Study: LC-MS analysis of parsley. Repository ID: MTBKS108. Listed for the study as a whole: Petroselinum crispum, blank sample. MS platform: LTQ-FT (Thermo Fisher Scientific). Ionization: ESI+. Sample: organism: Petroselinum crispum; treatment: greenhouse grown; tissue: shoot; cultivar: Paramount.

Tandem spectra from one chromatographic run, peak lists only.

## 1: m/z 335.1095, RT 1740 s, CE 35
122.0966:3.0|137.0248:55.3|138.0224:18.4|170.9066:2.3|172.9826:19.5|191.0071:2.1
205.1076:2.0|216.8778:3.4|245.1272:5.4|251.0792:2.6|262.9553:4.2|273.0624:3.1
276.1960:2.1|276.8596:2.9|281.1329:2.7|289.2401:7.2|298.1669:5.0|299.1386:8.3
300.1985:2.5|303.2037:6.1|303.8427:2.4|304.7614:2.0|316.0284:10.7|317.1474:100.0

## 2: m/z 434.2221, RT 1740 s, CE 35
179.0120:6.7|194.9393:2.8|218.9931:37.2|236.9915:8.3|287.1801:2.8|305.0200:18.8
308.0040:2.3|345.1362:11.1|359.2345:2.9|362.4423:2.2|363.1366:16.1|380.3327:16.3
381.0340:100.0|416.2158:36.1

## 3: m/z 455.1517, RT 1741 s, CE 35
437.1188:100.0

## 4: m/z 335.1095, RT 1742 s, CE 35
137.0457:99.7|138.0245:20.1|153.9511:2.8|154.9639:7.0|171.0999:2.5|173.0116:14.3
174.9738:3.3|190.9795:3.6|204.9052:2.4|217.1643:2.9|245.0120:3.5|248.9754:6.5
255.1001:2.8|263.2488:2.2|268.1618:2.9|274.8979:3.4|276.0031:2.4|278.8278:2.5
286.1339:5.0|288.2687:2.1|289.0723:7.3|291.3136:3.7|298.2853:5.7|299.0871:4.5
304.0534:7.7|315.0496:2.8|316.1345:11.4|317.1656:100.0

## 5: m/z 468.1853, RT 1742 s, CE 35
162.9162:5.6|166.0546:100.0|167.0354:6.1|252.1633:20.5|264.9536:11.2|270.0701:7.3
270.9590:13.5|288.1606:21.7|288.9301:11.8|294.8867:4.6|306.1608:20.7|319.7798:3.4
321.0826:9.4|339.2940:6.8|349.7745:6.6|364.6811:6.1|365.7067:3.8|384.2635:3.9
386.7505:6.6|392.2228:8.8|392.9807:32.9|397.0965:5.2|415.1057:3.1|423.9696:9.3
433.4262:3.3|449.0437:3.5|450.1844:52.8|450.9521:7.6

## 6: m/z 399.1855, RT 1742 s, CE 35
173.1145:11.0|175.1108:6.4|201.7963:8.1|218.0472:14.2|219.0871:16.9|236.1030:17.8
237.1140:32.1|237.8408:15.0|266.7365:6.1|296.3605:10.2|299.0112:10.0|309.2688:18.4
310.2963:16.6|311.0507:8.9|327.0380:7.5|327.7043:5.7|329.7624:5.6|335.3888:8.6
337.4020:19.3|339.3158:5.5|353.1200:7.9|356.8956:5.6|363.2447:20.5|367.2061:8.6
379.2847:17.1|381.2400:100.0|382.0564:14.4|390.4392:55.0

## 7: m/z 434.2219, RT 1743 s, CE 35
178.9383:3.0|219.0175:29.7|236.8002:12.0|287.1547:2.7|305.1763:20.7|345.1232:7.2
359.1936:5.0|363.1223:12.3|380.9871:100.0|416.0896:26.9

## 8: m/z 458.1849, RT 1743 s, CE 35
162.9896:5.1|165.9511:10.3|226.1568:2.5|240.0113:2.2|296.1152:15.3|311.1094:4.8
312.0305:4.0|319.3975:5.3|320.7444:47.5|326.1129:10.5|338.8484:72.1|340.0591:3.8
343.1904:2.9|357.4217:2.3|368.0370:2.1|412.0405:2.2|413.1264:4.3|440.2293:100.0
441.1024:10.0

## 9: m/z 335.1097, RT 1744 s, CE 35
136.9579:97.3|137.9982:19.1|151.1672:2.6|154.9383:4.7|173.0541:8.7|179.9886:3.1
190.9718:2.1|217.0745:2.3|245.0310:2.3|262.1931:6.1|298.6978:4.4|299.3141:3.1
316.1944:8.5|317.1961:100.0|318.2347:3.6|318.9379:2.0|326.2403:2.7

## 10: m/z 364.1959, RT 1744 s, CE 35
150.1246:3.0|151.9562:5.5|161.0868:2.3|167.0350:29.8|185.1485:100.0|202.0774:30.9
208.1208:5.2|216.2743:7.4|217.1390:8.9|220.0789:2.7|225.0848:5.2|226.0847:9.0
230.1652:3.9|234.8187:12.2|250.2243:3.2|260.0688:2.7|275.9747:5.5|278.0331:14.9
283.0942:9.1|289.2257:4.9|298.0783:5.0|302.2958:15.2|318.2671:9.8|320.2143:21.6
328.3096:4.8|329.0868:3.2|346.1153:89.7|346.9859:6.9

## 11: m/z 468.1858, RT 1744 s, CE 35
165.9576:100.0|207.0372:12.6|225.0829:8.1|233.1411:6.0|251.0495:15.2|252.1375:18.4
265.1185:8.2|270.1759:13.8|270.9296:53.9|276.8918:7.6|288.9200:64.7|305.9297:22.0
307.0305:17.2|321.3560:13.7|332.1514:5.8|339.0975:19.9|349.9227:10.8|392.0806:11.8
393.1180:36.8|400.1538:7.0|406.1547:13.9|414.4275:10.4|422.2649:6.8|424.2224:19.6
432.1381:13.3|449.4504:16.7|450.2744:54.8|451.2784:20.6

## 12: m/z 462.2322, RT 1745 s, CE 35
134.9566:4.2|166.0396:100.0|167.0380:70.9|195.0056:4.2|206.8362:3.2|208.1269:3.5
219.9696:5.1|235.2738:2.6|247.2300:2.8|255.0880:2.2|287.1334:57.5|301.1024:10.0
315.9128:3.0|345.0885:4.0|382.2264:2.6|417.0872:4.4|431.0039:2.8|444.7643:12.1
445.4352:25.0|446.3702:2.0
